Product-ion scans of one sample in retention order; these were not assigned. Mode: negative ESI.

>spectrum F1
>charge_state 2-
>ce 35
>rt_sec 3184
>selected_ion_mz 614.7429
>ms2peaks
319.3608,4.9  510.4994,2.7  527.5641,5.1  554.2027,4.1  569.5167,5.7  571.3010,100.0  579.0859,2.0  596.1000,2.4  597.0915,7.5

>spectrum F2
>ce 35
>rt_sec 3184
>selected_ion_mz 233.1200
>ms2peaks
215.1513,100.0

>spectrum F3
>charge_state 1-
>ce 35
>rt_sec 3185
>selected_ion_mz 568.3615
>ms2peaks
508.3014,12.2  509.3873,100.0  510.5015,65.8  534.0793,10.5  552.6155,7.1

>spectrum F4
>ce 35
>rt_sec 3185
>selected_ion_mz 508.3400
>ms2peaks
176.1305,5.0  241.1783,3.3  242.1446,9.5  257.1482,4.8  301.1466,6.3  312.1723,100.0  385.0725,2.9  406.9899,4.1  407.7966,2.6  417.2007,6.1
419.3073,3.3  421.3042,3.5  434.9777,4.6  435.8969,6.2  446.3759,2.8  451.2036,2.5  454.3224,8.7  460.3530,15.7  462.2820,13.0  463.1584,6.4
464.3152,8.2  464.9463,2.9  467.5038,3.7  472.1624,5.6  480.1427,2.7  484.9801,3.6  490.3357,4.7  491.1048,9.4

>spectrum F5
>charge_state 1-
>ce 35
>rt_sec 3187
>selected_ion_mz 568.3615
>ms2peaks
508.4263,100.0  509.4872,54.2

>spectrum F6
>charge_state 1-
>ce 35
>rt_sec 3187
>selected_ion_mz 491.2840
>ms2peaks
249.2670,3.3  291.1770,6.4  293.2433,100.0  311.3003,34.7  312.2752,19.0  313.1999,11.0  326.9500,2.5  329.2565,13.0  395.1744,3.0  401.1834,3.0
405.1015,4.4  413.2375,3.5  417.9500,2.5  433.0972,3.0  444.0096,4.5  445.3026,17.9  446.7519,2.8  447.7906,2.9  454.3168,5.0  455.2209,22.7
456.1960,5.9  457.4384,3.0  461.0050,2.9  463.4187,3.1  464.3874,8.2  468.9653,2.4  473.2325,14.8  474.3216,6.7

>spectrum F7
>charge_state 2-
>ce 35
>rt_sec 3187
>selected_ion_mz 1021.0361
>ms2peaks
816.2013,12.8  864.6782,44.9  865.4124,3.9  880.6396,8.4  883.6898,5.8  897.9830,9.7  907.1626,4.9  915.1400,8.7  921.7992,4.1  929.9548,100.0
930.6545,95.9  931.4535,9.1  946.3345,12.9  955.9642,17.6  980.6344,8.3  997.5587,12.8  999.0854,4.8  1003.6451,57.8  1004.5862,7.4  1006.2761,8.1
1554.8275,8.3  1572.0820,6.6  1574.9578,9.0  1652.6195,9.4  1797.1217,8.2  1798.4680,4.1  1912.6549,8.1  1986.4957,51.6

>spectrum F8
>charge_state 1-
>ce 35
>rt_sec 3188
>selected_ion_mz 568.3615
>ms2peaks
508.3192,9.1  509.3846,100.0  510.4252,26.5  531.8983,2.1  552.1071,3.3

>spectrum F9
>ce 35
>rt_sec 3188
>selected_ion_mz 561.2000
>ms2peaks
249.1350,5.4  255.2059,6.3  289.1404,7.8  305.1006,5.4  311.0730,8.9  327.1181,5.5  368.3704,5.9  395.0964,7.9  413.2632,7.4  459.1555,10.3
471.0649,5.4  489.5389,6.8  493.2703,7.5  496.3153,9.3  501.3240,9.3  508.5366,100.0  509.3828,33.1  510.4461,20.8  511.7341,13.5  514.6915,14.7
515.3863,13.4  517.1074,10.3  523.7010,9.5  525.1013,38.3  526.0655,10.1  531.4252,20.4  542.8967,29.0  543.8060,9.0

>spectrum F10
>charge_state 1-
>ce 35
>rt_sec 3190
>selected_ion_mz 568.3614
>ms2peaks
508.4157,100.0  509.3776,79.6

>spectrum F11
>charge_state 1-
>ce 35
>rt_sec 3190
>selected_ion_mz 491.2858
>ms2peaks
200.7999,2.7  253.1159,3.3  293.3152,100.0  294.3357,2.7  305.2416,5.4  329.3303,27.7  395.4618,4.0  404.0579,2.8  405.4538,2.8  419.3449,2.1
427.4836,4.9  429.4278,3.0  445.1909,14.6  447.3056,7.1  453.3130,4.1  454.3178,13.2  455.2841,23.7  456.2318,31.2  463.3810,3.2  464.3518,6.2
473.1519,23.1  474.1646,2.1  475.0430,3.2

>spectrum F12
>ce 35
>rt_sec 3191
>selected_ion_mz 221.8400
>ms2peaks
96.9787,3.9  103.0843,2.3  158.9300,5.6  162.0823,3.4  175.1144,2.3  176.9340,30.6  178.0203,11.3  179.2028,5.7  180.1888,3.0  184.8354,8.8
185.9910,6.7  202.9383,4.9  203.8930,100.0  204.8972,14.0  206.0272,6.1  207.0375,2.8  212.1944,6.3

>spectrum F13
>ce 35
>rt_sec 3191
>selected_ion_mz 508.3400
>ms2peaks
224.1896,2.3  242.1228,3.2  283.3095,100.0  312.2403,56.0  444.2276,2.4  460.3825,17.5  464.3014,12.5  470.2366,3.2  471.0119,2.2  473.1370,2.5
481.0060,3.9  490.4513,8.8  491.3974,2.5

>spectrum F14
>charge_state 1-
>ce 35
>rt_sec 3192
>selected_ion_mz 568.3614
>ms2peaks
508.3941,100.0  509.4199,52.3

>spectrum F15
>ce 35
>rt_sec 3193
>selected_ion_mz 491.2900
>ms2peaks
276.9887,3.4  293.2414,100.0  294.2509,7.6  311.2939,52.5  312.3880,5.3  329.2866,18.5  335.7435,2.2  374.2629,3.5  400.8795,2.3  431.2553,3.0
444.9746,10.6  447.1385,4.2  454.5315,15.4  455.3448,13.6  456.2381,21.3  459.2965,2.4  473.1649,26.7  474.0477,4.0

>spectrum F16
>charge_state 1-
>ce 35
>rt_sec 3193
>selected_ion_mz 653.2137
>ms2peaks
326.2314,100.0  328.1808,2.4  431.1473,3.4  433.4673,2.4  469.0831,3.5  470.3079,3.5  474.5342,3.9  489.2943,2.1  490.1479,10.4  491.3456,6.1
501.4586,2.0  503.1951,2.5  514.2490,3.9  517.2431,10.2  539.2136,3.3  542.8156,9.4  563.4587,2.9  568.6344,2.4  595.1000,2.4  606.9958,8.7
616.7600,3.3  622.6379,2.8  634.8715,11.3  637.6273,6.6

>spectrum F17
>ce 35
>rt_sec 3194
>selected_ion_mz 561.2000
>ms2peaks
352.9614,9.8  367.3904,3.1  399.3545,3.1  409.4690,2.4  411.0306,3.0  432.0432,2.8  452.1060,3.5  465.0497,6.4  474.3528,2.4  490.2065,2.4
493.0074,6.0  498.0662,7.4  501.5609,4.3  503.2978,3.8  508.5722,100.0  509.5161,29.3  510.3735,16.6  514.5966,13.3  515.3166,9.7  515.9880,4.8
517.6170,8.5  524.4505,5.8  525.8171,8.1  529.4516,2.9  530.2548,4.2  531.9243,4.2  542.3721,7.9  543.0327,10.3

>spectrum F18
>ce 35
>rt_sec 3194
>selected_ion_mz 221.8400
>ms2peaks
101.0602,3.6  120.9015,2.6  134.8548,7.3  175.8137,3.1  177.0603,28.3  178.0183,8.4  182.9780,3.9  184.0121,4.4  186.8816,3.5  203.1787,24.7
203.8888,100.0  206.2150,4.9  207.2161,3.1

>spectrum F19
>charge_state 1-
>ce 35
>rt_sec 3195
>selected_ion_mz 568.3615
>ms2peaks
508.3965,100.0

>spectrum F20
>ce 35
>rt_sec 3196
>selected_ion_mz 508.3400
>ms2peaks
224.0644,2.4  281.1112,3.1  283.2921,100.0  312.1028,57.4  404.2946,4.6  421.5033,3.0  460.2428,9.9  462.1042,2.5  463.4419,2.5  464.2844,32.0
472.1724,3.7  490.0070,3.8  491.2378,2.6

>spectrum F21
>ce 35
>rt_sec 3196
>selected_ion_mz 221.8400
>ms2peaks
113.0674,2.1  123.0343,3.0  136.1639,2.9  143.9866,7.9  144.9716,2.1  151.1381,4.1  161.1072,4.5  177.1180,9.6  178.0943,6.6  185.0654,4.2
194.1602,5.5  202.8536,13.9  203.9475,100.0  204.8415,5.0  206.1069,4.0

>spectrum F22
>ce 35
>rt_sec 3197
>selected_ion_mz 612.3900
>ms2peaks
282.2885,7.7  283.2848,2.4  304.3291,5.5  333.2161,3.5  346.2308,4.8  425.3976,6.6  508.4165,100.0  538.5124,5.8  542.4476,6.9  544.6401,9.2
548.3187,9.0  551.6255,3.6  566.2513,7.9  567.3136,6.5  571.8414,5.2  582.1603,2.7  584.2752,6.3  594.1039,5.5  595.5126,2.3  603.8229,3.9

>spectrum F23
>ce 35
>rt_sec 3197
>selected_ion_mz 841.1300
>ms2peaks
288.0869,28.3  363.3836,18.5  406.3423,26.2  546.5164,37.3  635.8853,80.7  657.3611,27.9  681.2590,17.4  703.2397,100.0  704.8163,34.1  746.4827,29.1
753.5926,22.0  758.2408,22.6  776.2407,46.2  777.7615,11.8  782.7516,39.3  785.7849,37.1  794.7134,28.9  795.3290,64.1  796.3727,39.9  802.6989,31.5
804.6362,8.1  811.4195,14.1  822.4869,11.8  823.1363,25.3

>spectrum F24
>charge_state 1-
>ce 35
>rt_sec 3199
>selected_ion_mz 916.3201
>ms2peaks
271.9677,6.5  282.2560,18.5  306.0663,34.4  469.0198,10.2  522.4126,67.0  665.7667,34.0  680.1075,15.8  703.9933,21.1  735.6253,8.2  782.0483,9.9
800.1115,59.6  825.6298,17.8  827.9494,51.6  833.3654,8.5  853.9669,11.4  870.1711,100.0  872.5520,47.3  880.7449,6.6  888.5666,29.1  899.8856,10.4
900.9265,43.6

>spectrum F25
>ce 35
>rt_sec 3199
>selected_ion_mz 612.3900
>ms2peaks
296.2149,3.8  344.7543,2.5  465.4464,2.2  476.2852,9.3  478.2903,2.2  480.3940,6.9  508.4164,100.0  511.9151,2.8  521.5342,3.4  526.2947,12.1
528.2989,5.5  530.1710,3.3  550.5275,9.9  566.0317,16.4  566.6667,5.8  567.7418,14.4  568.7387,6.7  576.0718,3.8  578.2584,3.2  589.2035,4.6
593.8116,2.6  594.8221,8.2

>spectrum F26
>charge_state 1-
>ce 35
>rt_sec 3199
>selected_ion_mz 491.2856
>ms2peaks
247.0031,2.3  249.2458,2.3  293.2497,100.0  294.3274,33.4  312.2999,16.3  329.2621,10.2  330.2853,7.0  331.1162,10.4  372.3512,3.7  403.4785,2.0
406.9552,2.1  420.1606,2.1  436.3662,3.0  446.2967,2.8  447.4971,2.6  448.3183,15.1  449.1598,7.3  454.2597,23.1  456.2027,34.3  457.3248,16.3
473.4161,8.6  474.4265,4.2  475.3338,6.3

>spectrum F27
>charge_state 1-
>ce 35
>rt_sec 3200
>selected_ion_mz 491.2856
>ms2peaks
293.2385,9.3  294.2634,39.3  311.2346,11.4  312.2139,17.3  313.3132,100.0  330.3318,14.6  331.3047,79.4  341.3614,3.4  345.1304,5.0  361.0733,3.7
373.2863,7.7  403.3540,7.9  405.2444,3.4  419.3717,7.6  431.8358,12.7  435.4998,7.2  447.0965,8.2  448.2035,10.2  455.0984,28.0  456.3484,22.0
457.0458,21.7  458.1964,16.3  474.7856,11.2  475.5481,10.5  476.4674,11.4  477.4616,7.3  483.2931,6.1  484.1843,5.3

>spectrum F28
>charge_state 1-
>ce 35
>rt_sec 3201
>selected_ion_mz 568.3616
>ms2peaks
508.4143,100.0

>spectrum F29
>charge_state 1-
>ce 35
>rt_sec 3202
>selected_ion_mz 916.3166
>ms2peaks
306.0261,61.4  553.3123,9.6  625.3526,10.5  627.4778,19.8  643.2559,5.4  664.2526,18.8  672.9420,10.5  674.3513,41.5  720.4609,13.5  775.5486,23.9
781.1159,19.0  787.4268,10.9  814.2510,62.1  821.8356,12.2  843.3878,7.4  853.3290,14.2  856.5586,15.8  858.6371,17.9  872.7656,18.1  873.5121,13.5
889.1743,35.8  893.1153,43.9  894.2647,100.0  898.2234,74.8

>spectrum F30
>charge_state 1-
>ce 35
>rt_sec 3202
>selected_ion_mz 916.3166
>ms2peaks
306.0163,100.0  458.0031,40.9  558.2843,8.9  566.5635,9.8  579.4479,62.5  611.3918,31.9  667.4266,19.4  693.2027,18.3  696.0574,48.5  716.7220,15.3
755.3619,72.4  757.2534,16.3  790.7900,31.0  805.5612,13.5  825.1335,14.7  857.4579,61.2  872.3849,22.8  879.0107,38.5  880.8727,55.8  895.2895,37.5
898.5057,77.2  899.3741,54.2

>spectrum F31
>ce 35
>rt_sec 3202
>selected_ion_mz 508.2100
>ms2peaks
283.2921,67.1  312.1956,17.5  404.3984,5.4  432.0569,2.9  460.3111,6.6  461.9191,4.5  464.3103,100.0  472.2500,3.4  478.2516,6.4  481.0927,2.1
490.4211,5.4

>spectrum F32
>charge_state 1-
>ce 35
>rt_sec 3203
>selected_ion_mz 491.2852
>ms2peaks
205.9819,5.9  293.3270,89.8  294.2921,100.0  295.0599,6.0  311.3116,37.5  312.2390,8.7  313.2843,18.1  314.3082,4.0  329.3692,6.5  330.2801,10.4
331.3297,51.8  334.2773,8.0  373.8387,4.7  398.0453,4.4  418.1372,9.2  430.2290,4.0  435.3069,4.6  445.2016,8.3  446.2703,14.6  447.0031,3.7
448.1977,24.9  449.0097,5.9  454.1440,28.8  456.2222,81.0  457.1833,12.2  473.8590,21.4  474.8637,6.8  483.1024,9.2

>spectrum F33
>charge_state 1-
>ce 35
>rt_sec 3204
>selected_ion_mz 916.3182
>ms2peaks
306.1517,100.0  461.5609,10.5  540.3204,6.8  542.2640,3.0  642.9116,20.8  665.3512,5.1  666.3332,5.3  787.4720,6.3  790.9650,11.0  806.6514,8.5
832.9146,35.3  842.2054,5.3  845.7857,15.1  853.9929,12.1  864.6605,6.7  871.7900,15.8  880.2238,7.1  886.5887,24.2  894.0032,11.3  898.1685,26.6

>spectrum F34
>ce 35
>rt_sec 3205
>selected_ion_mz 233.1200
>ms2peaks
215.0516,100.0  217.1641,2.4

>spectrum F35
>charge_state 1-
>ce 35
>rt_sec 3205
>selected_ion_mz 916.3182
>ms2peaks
306.0774,97.5  319.0092,28.1  356.0062,46.9  422.0789,30.8  507.6781,31.7  515.3917,21.3  590.2381,54.1  610.4645,20.7  655.4313,29.2  743.0539,13.4
773.8735,49.1  785.4239,99.0  800.2538,48.0  802.1359,32.2  803.3065,43.3  828.5925,28.2  844.8994,30.0  845.6894,18.2  880.6791,67.8  885.1492,13.8
898.9005,56.7  900.0805,100.0  902.6699,51.5

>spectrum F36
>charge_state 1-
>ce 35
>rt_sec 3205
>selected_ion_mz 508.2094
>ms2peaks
283.3524,96.6  312.2470,14.7  384.3056,5.2  404.3961,11.4  420.2400,2.8  446.1657,5.5  460.3716,4.4  464.2865,100.0  470.2697,2.3  472.2800,2.8
478.2335,11.0  490.1876,5.3

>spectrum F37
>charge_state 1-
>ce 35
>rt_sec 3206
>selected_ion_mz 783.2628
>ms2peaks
305.8978,9.3  419.2155,16.4  522.5012,22.4  528.9207,4.7  590.5148,17.5  602.5443,81.9  603.6561,22.7  611.3664,72.5  666.9263,35.2  680.9042,62.9
686.7557,100.0  704.9972,24.8  714.8862,17.1  719.4475,85.5  721.3142,12.7  737.2641,33.1  738.9642,12.8  739.5746,19.8  742.5423,7.9  751.2272,96.3
761.9543,46.2  764.5857,11.2

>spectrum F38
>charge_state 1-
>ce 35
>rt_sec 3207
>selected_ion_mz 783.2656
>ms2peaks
306.2294,71.5  368.0305,10.6  427.1302,37.9  441.3040,12.7  450.4778,22.6  478.1926,18.3  567.3348,9.3  633.0751,33.1  693.3052,19.2  695.4672,17.5
697.3755,35.9  703.3336,18.6  707.4041,35.7  736.9128,38.6  738.1667,70.2  739.4669,46.7  740.4695,29.9  744.6691,83.8  745.3517,29.2  764.9667,100.0
768.8518,16.4

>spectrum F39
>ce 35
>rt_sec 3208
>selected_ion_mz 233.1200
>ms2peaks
215.0612,100.0  217.1025,2.2

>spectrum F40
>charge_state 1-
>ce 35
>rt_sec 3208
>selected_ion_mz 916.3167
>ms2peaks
305.9558,18.3  360.2072,88.5  587.3088,50.6  589.1481,45.1  714.4409,50.5  724.1708,60.1  762.3909,9.4  764.3621,69.9  770.9788,32.9  785.6600,100.0
787.0810,62.4  799.4024,18.2  811.3640,47.6  816.3373,16.2  819.5521,36.8  834.8671,38.8  845.2228,29.8  851.9013,55.4  885.5471,23.2  888.9850,81.8
894.1724,86.6  898.5599,39.3

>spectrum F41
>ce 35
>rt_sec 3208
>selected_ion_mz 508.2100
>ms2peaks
147.9467,2.4  239.2089,2.0  312.3048,3.9  344.0972,4.8  404.3094,14.1  424.9472,2.3  434.1317,3.0  446.3764,2.1  462.0947,5.9  464.2364,100.0
464.8999,3.5  472.0960,8.4  478.3571,9.2  490.1157,4.8  490.8313,3.6

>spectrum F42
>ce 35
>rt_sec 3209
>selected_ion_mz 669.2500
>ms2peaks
208.9755,2.3  338.3477,16.2  343.1573,2.4  352.4128,2.5  474.3911,5.0  489.3484,4.0  490.2753,29.4  491.2720,2.6  500.3024,3.6  506.2376,100.0
507.3106,10.6  522.3900,3.0  580.7797,2.0  593.1537,2.5  600.8576,2.0  608.1363,7.8  624.0383,5.7  625.6180,3.0  646.0239,2.9  650.2437,5.1
651.3038,4.5  654.1652,2.7

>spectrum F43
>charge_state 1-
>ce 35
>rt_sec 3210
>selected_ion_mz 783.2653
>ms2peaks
257.3086,9.0  306.1149,29.3  346.2777,31.5  491.0814,28.2  508.6124,24.9  531.0081,60.0  577.8400,13.0  599.3516,19.4  647.4373,21.2  658.0032,10.0
691.4210,12.2  696.1693,100.0  707.5132,60.4  714.0616,13.3  736.9052,92.5  738.9988,57.3  739.7484,24.9  742.0323,24.8  747.7337,77.4  750.2348,16.2
765.1321,74.0

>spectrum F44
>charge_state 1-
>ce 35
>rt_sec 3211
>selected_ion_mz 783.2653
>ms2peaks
243.1809,6.6  255.9410,16.8  394.3467,40.4  437.1879,18.1  509.6040,22.2  547.4532,5.6  570.4611,13.3  584.9905,12.2  595.4636,10.4  596.1285,11.0
609.2446,15.7  610.5649,11.6  640.1354,13.8  666.0480,38.6  678.7692,28.5  682.9906,11.6  688.3439,5.6  694.4246,28.9  710.1759,56.0  724.2181,53.3
737.9074,9.1  738.7556,18.9  740.2071,20.1  747.9299,36.3  756.0488,6.3  765.6785,48.1  766.8083,100.0  771.3187,69.4

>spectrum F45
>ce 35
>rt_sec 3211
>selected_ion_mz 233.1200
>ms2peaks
215.0786,100.0  217.0322,2.6

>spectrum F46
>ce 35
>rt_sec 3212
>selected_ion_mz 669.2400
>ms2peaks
327.2566,2.8  337.2559,5.8  338.1048,14.1  343.1456,9.1  353.3105,3.1  474.4538,2.7  477.6525,2.1  489.5067,2.9  490.2660,7.9  491.2614,5.0
500.3161,3.7  501.4465,3.8  506.1901,100.0  507.1392,7.3  608.2286,3.3  609.3320,2.9  623.0939,2.7  625.2615,6.2  633.8041,3.4  637.4040,2.8
645.9280,2.7  651.1697,2.6  654.1266,2.2

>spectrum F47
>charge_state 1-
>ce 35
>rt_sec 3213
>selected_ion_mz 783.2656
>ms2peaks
307.1076,71.7  354.3698,23.8  376.1315,69.6  412.4106,13.1  437.5335,22.1  443.1299,12.1  504.2684,23.1  539.2916,14.3  565.5433,21.0  627.4785,100.0
672.8126,53.0  687.8046,30.2  723.7365,41.3  731.2270,28.7  737.8428,75.4  738.6742,34.1  739.2869,79.4  748.5557,28.8  759.1611,20.9  760.7145,11.2
765.5081,42.6  767.0148,17.0

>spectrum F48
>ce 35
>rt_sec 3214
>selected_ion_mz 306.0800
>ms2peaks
127.9745,4.9  142.9362,12.3  146.0285,2.6  151.0402,3.3  151.9787,2.0  160.0006,7.4  177.0736,6.3  179.1079,8.6  210.1023,5.5  212.9219,4.3
228.1987,3.1  254.1281,79.1  272.1915,100.0  287.3195,24.5  288.1985,59.9  291.0283,2.3

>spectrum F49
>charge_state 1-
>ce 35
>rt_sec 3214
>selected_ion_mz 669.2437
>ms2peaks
337.1819,3.2  338.3130,16.6  343.3765,3.5  490.1672,12.0  500.0660,2.6  506.2691,100.0  507.3709,9.8  597.7805,2.5  611.7429,2.0  622.7752,4.5
623.4525,3.1  633.0349,3.5  651.0862,3.0

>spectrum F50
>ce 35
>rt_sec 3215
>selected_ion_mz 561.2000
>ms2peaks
299.9208,3.7  303.0458,5.8  344.1008,3.9  372.3973,4.0  389.1776,11.7  409.2056,6.3  413.1036,3.7  417.1748,10.1  467.3208,3.7  471.1087,4.5
473.9314,5.4  488.0110,6.4  490.4250,3.7  493.1304,6.7  505.0956,3.8  508.3951,100.0  509.3624,27.4  510.7470,24.8  514.7371,13.4  515.3798,14.2
517.2427,6.0  522.9844,13.0  524.7009,12.6  525.3167,21.8  526.2627,4.6  542.2975,4.4  543.2971,20.8  544.3500,13.8

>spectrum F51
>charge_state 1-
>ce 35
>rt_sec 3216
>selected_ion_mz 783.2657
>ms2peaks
281.1770,14.4  306.1436,39.1  407.3581,20.3  420.1113,10.8  437.1558,31.9  460.7454,16.4  521.4376,11.6  550.3000,14.2  569.2159,35.4  581.7674,22.7
590.4666,25.9  690.0446,14.2  715.9067,39.1  717.0602,81.5  721.3102,16.5  723.4650,11.6  739.3613,26.5  740.3826,66.3  741.4135,25.1  746.3160,35.6
747.7393,69.5  752.4705,27.9  760.9668,73.9  765.6190,100.0  766.4822,52.3  769.5856,47.3  773.5721,35.8  774.4174,72.4

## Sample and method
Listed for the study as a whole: food metagenome, blank sample
Mass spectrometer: LTQ-FT (Thermo Fisher Scientific)
Sample: food: Pork sausage Vienna; organism: food metagenome
Data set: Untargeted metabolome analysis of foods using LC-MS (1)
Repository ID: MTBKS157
